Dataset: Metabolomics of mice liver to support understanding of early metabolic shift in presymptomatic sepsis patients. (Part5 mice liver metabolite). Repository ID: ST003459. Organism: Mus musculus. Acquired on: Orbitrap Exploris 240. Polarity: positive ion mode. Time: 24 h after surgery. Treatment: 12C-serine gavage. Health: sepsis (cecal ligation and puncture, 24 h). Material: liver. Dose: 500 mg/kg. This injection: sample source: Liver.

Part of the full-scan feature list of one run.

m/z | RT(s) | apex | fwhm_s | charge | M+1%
143.107 | 613 | 7.3e4 | 9 | - | -
361.222 | 613 | 6.4e4 | 9 | - | -
387.322 | 613 | 1.2e5 | 3 | - | -
220.935 | 613 | 6.3e4 | 7 | - | -
319.284 | 613 | 5.9e4 | 12 | - | -
230.890 | 613 | 5.9e4 | 8 | - | -
320.316 | 614 | 1.7e5 | 5 | - | -
303.289 | 614 | 1.7e5 | 5 | - | -
498.399 | 614 | 1.1e5 | 3 | - | -
127.075 | 614 | 6.8e4 | 10 | - | -
261.242 | 615 | 6.0e5 | 4 | 1 | 15
225.185 | 615 | 7.8e4 | 7 | - | -
481.817 | 615 | 6.4e4 | 16 | - | -
454.374 | 615 | 9.7e4 | 3 | - | -
587.868 | 615 | 8.7e4 | 18 | - | -
548.452 | 615 | 8.3e4 | 38 | - | -
197.154 | 615 | 8.1e4 | 22 | - | -
315.134 | 615 | 6.6e4 | 19 | - | -
172.170 | 615 | 6.4e4 | 7 | - | -
385.154 | 616 | 4.7e5 | 3 | 1 | 20
187.133 | 616 | 9.7e4 | 26 | - | -
359.243 | 616 | 9.5e4 | 42 | - | -
410.348 | 616 | 8.2e4 | 3 | - | -
615.455 | 616 | 7.8e4 | 9 | - | -
285.298 | 616 | 7.7e4 | 7 | - | -
194.115 | 617 | 4.3e5 | 6 | - | -
283.263 | 617 | 3.8e5 | 170 | 1 | 22
394.214 | 617 | 1.6e5 | 5 | - | -
305.269 | 617 | 1.5e5 | 4 | - | -
311.295 | 617 | 1.4e5 | 9 | - | -
127.112 | 617 | 1.2e5 | 15 | - | -
135.080 | 617 | 8.8e4 | 5 | - | -
281.209 | 617 | 8.3e4 | 5 | - | -
352.246 | 617 | 7.9e4 | 3 | - | -
111.080 | 617 | 7.7e4 | 13 | - | -
565.855 | 617 | 7.5e4 | 14 | - | -
438.379 | 617 | 7.7e4 | 20 | - | -
70.073 | 617 | 7.1e4 | 14 | - | -
93.070 | 617 | 6.4e4 | 5 | - | -
325.235 | 618 | 1.3e5 | 8 | - | -
326.269 | 618 | 1.1e5 | 9 | - | -
265.253 | 618 | 8.4e4 | 23 | - | -
246.862 | 618 | 7.1e4 | 14 | - | -
119.086 | 618 | 7.0e4 | 11 | - | -
527.403 | 619 | 1.9e5 | 15 | 2 | 59
521.829 | 619 | 8.6e4 | 51 | - | -
255.158 | 619 | 7.8e4 | 47 | - | -
345.257 | 619 | 7.4e4 | 3 | - | -
207.174 | 619 | 7.3e4 | 3 | - | -
544.342 | 619 | 7.2e4 | 4 | - | -
144.983 | 619 | 7.1e4 | 5 | - | -
246.178 | 619 | 6.4e4 | 9 | - | -
67.054 | 619 | 6.1e4 | 7 | - | -
370.295 | 619 | 1.3e5 | 9 | - | -
399.272 | 619 | 1.2e5 | 7 | - | -
134.959 | 619 | 9.4e4 | 72 | - | -
193.122 | 619 | 7.3e4 | 6 | - | -
136.990 | 619 | 7.2e4 | 15 | - | -
89.964 | 620 | 7.5e4 | 5 | - | -
564.359 | 621 | 7.8e4 | 3 | - | -
199.133 | 621 | 7.1e4 | 5 | - | -
354.270 | 622 | 8.8e4 | 46 | - | -
546.400 | 622 | 7.3e4 | 5 | - | -
318.264 | 622 | 7.1e4 | 14 | - | -
532.710 | 622 | 6.2e4 | 7 | - | -
103.050 | 623 | 7.5e4 | 6 | - | -
131.070 | 623 | 6.3e4 | 5 | - | -
230.183 | 623 | 6.0e4 | 5 | - | -
414.321 | 623 | 8.7e4 | 9 | - | -
237.221 | 623 | 8.1e4 | 24 | - | -
321.240 | 623 | 7.9e4 | 4 | - | -
213.160 | 623 | 6.9e4 | 22 | - | -
502.374 | 623 | 6.7e4 | 4 | - | -
458.348 | 623 | 6.6e4 | 5 | - | -
570.458 | 623 | 6.6e4 | 14 | - | -
211.094 | 623 | 5.6e4 | 5 | - | -
499.815 | 624 | 8.1e4 | 7 | - | -
472.780 | 624 | 7.2e4 | 24 | - | -
434.852 | 624 | 7.1e4 | 10 | - | -
479.371 | 625 | 7.9e4 | 5 | - | -
200.165 | 625 | 6.6e4 | 6 | - | -
463.343 | 625 | 7.7e4 | 8 | - | -
121.101 | 625 | 7.3e4 | 24 | - | -
119.085 | 625 | 6.2e4 | 3 | - | -
185.154 | 625 | 5.8e4 | 6 | - | -
364.342 | 626 | 4.2e5 | 5 | 1 | 23
444.299 | 626 | 2.8e5 | 5 | - | -
347.316 | 626 | 1.2e5 | 5 | - | -
440.869 | 626 | 7.1e4 | 4 | - | -
135.102 | 626 | 6.8e4 | 13 | - | -
471.236 | 627 | 4.1e5 | 5 | 1 | 24
449.254 | 627 | 2.7e5 | 5 | - | -
487.210 | 627 | 1.6e5 | 6 | - | -
371.101 | 627 | 4.1e5 | 5 | 1 | 33
672.410 | 627 | 6.3e4 | 4 | - | -
776.573 | 628 | 1.3e5 | 15 | - | -
491.309 | 628 | 7.5e4 | 8 | - | -
253.180 | 628 | 7.4e4 | 11 | - | -
300.290 | 628 | 6.6e4 | 12 | - | -
88.022 | 628 | 6.4e4 | 5 | - | -
70.073 | 629 | 7.6e4 | 11 | - | -
297.279 | 629 | 6.9e4 | 18 | - | -
193.970 | 629 | 6.0e4 | 8 | - | -
631.392 | 629 | 1.1e5 | 28 | - | -
543.842 | 629 | 9.1e4 | 7 | - | -
526.431 | 629 | 7.5e4 | 8 | - | -
399.346 | 629 | 6.3e4 | 3 | - | -
228.232 | 630 | 4.6e5 | 5 | - | -
733.551 | 630 | 1.0e5 | 7 | - | -
557.348 | 630 | 8.5e4 | 42 | - | -
481.817 | 630 | 7.7e4 | 16 | - | -
313.310 | 630 | 7.0e4 | 9 | - | -
471.796 | 631 | 1.0e5 | 5 | - | -
184.133 | 631 | 6.2e4 | 5 | - | -
688.521 | 631 | 3.4e5 | 6 | - | -
314.268 | 631 | 1.7e5 | 5 | - | -
206.089 | 631 | 1.0e5 | 92 | - | -
364.834 | 631 | 8.9e4 | 67 | - | -
70.065 | 631 | 8.2e4 | 31 | - | -
225.185 | 631 | 5.9e4 | 4 | - | -
127.075 | 632 | 7.3e4 | 12 | - | -
804.490 | 632 | 6.8e4 | 12 | - | -
103.050 | 632 | 6.0e4 | 5 | - | -
88.087 | 632 | 5.8e4 | 4 | - | -
88.039 | 633 | 6.6e4 | 7 | - | -
485.356 | 633 | 6.3e4 | 5 | - | -
644.494 | 633 | 4.7e5 | 5 | 1 | 37
198.185 | 633 | 9.3e4 | 18 | - | -
197.154 | 633 | 7.0e4 | 8 | - | -
600.468 | 634 | 5.5e5 | 6 | - | -
493.280 | 634 | 2.2e5 | 5 | - | -
505.389 | 634 | 1.4e5 | 20 | 2 | 58
535.335 | 634 | 9.9e4 | 29 | - | -
213.185 | 634 | 8.7e4 | 37 | - | -
361.222 | 634 | 8.5e4 | 8 | - | -
135.117 | 634 | 8.4e4 | 42 | - | -
479.371 | 634 | 6.8e4 | 14 | - | -
608.385 | 634 | 6.7e4 | 7 | - | -
488.325 | 635 | 7.5e5 | 5 | 1 | 20
408.368 | 635 | 5.5e5 | 5 | 1 | 26
515.262 | 635 | 2.6e5 | 5 | - | -
531.236 | 635 | 1.2e5 | 4 | - | -
391.342 | 635 | 1.1e5 | 3 | - | -
600.698 | 635 | 7.1e4 | 27 | - | -
246.178 | 635 | 6.9e4 | 23 | - | -
434.852 | 635 | 6.6e4 | 7 | - | -
463.343 | 635 | 1.3e5 | 4 | - | -
384.193 | 635 | 1.3e5 | 4 | - | -
244.191 | 635 | 7.7e4 | 9 | - | -
315.134 | 635 | 6.8e4 | 11 | - | -
313.178 | 635 | 6.1e4 | 7 | - | -
379.238 | 636 | 4.1e5 | 5 | 1 | 35
250.086 | 636 | 2.7e5 | 5 | - | -
241.216 | 636 | 1.9e5 | 6 | - | -
362.211 | 636 | 1.6e5 | 5 | - | -
144.066 | 636 | 8.8e4 | 36 | - | -
223.206 | 636 | 7.9e4 | 3 | - | -
125.032 | 636 | 6.7e4 | 12 | - | -
441.330 | 637 | 1.2e5 | 6 | - | -
572.453 | 637 | 1.2e5 | 3 | - | -
457.400 | 637 | 9.3e4 | 3 | - | -
624.236 | 637 | 8.4e4 | 5 | - | -
564.359 | 637 | 8.4e4 | 22 | - | -
579.362 | 637 | 7.4e4 | 14 | - | -
331.889 | 637 | 7.0e4 | 18 | - | -
197.117 | 637 | 7.0e4 | 8 | - | -
125.096 | 637 | 1.4e5 | 13 | - | -
193.143 | 637 | 1.0e5 | 66 | - | -
471.796 | 637 | 1.0e5 | 7 | - | -
67.054 | 637 | 8.3e4 | 11 | - | -
760.463 | 637 | 8.0e4 | 6 | - | -
565.855 | 637 | 7.7e4 | 23 | - | -
518.812 | 637 | 7.2e4 | 9 | - | -
143.107 | 637 | 5.9e4 | 5 | - | -
155.107 | 638 | 4.8e5 | 8 | - | -
173.117 | 638 | 3.0e5 | 6 | - | -
341.209 | 638 | 1.8e5 | 4 | - | -
187.133 | 638 | 1.0e5 | 7 | - | -
420.319 | 638 | 9.6e4 | 65 | - | -
97.101 | 638 | 7.7e4 | 11 | - | -
587.868 | 638 | 7.7e4 | 11 | - | -
136.990 | 638 | 6.9e4 | 8 | - | -
154.123 | 638 | 5.8e4 | 8 | - | -
285.242 | 639 | 6.8e5 | 5 | 1 | 17
468.389 | 639 | 5.4e5 | 6 | 1 | 24
188.128 | 639 | 2.8e5 | 5 | - | -
189.112 | 639 | 1.2e5 | 11 | - | -
352.246 | 639 | 1.2e5 | 4 | - | -
135.080 | 639 | 1.1e5 | 9 | - | -
771.477 | 639 | 9.7e4 | 4 | - | -
111.080 | 639 | 8.9e4 | 22 | - | -
89.071 | 639 | 8.6e4 | 53 | - | -
142.123 | 639 | 8.5e4 | 11 | - | -
168.102 | 639 | 6.4e4 | 4 | - | -
631.393 | 639 | 9.5e4 | 5 | - | -
309.241 | 639 | 7.1e4 | 5 | - | -
350.326 | 639 | 6.5e4 | 9 | - | -
749.464 | 640 | 1.3e5 | 6 | 2 | 104
363.311 | 640 | 8.1e4 | 5 | - | -
127.112 | 641 | 9.2e4 | 24 | - | -
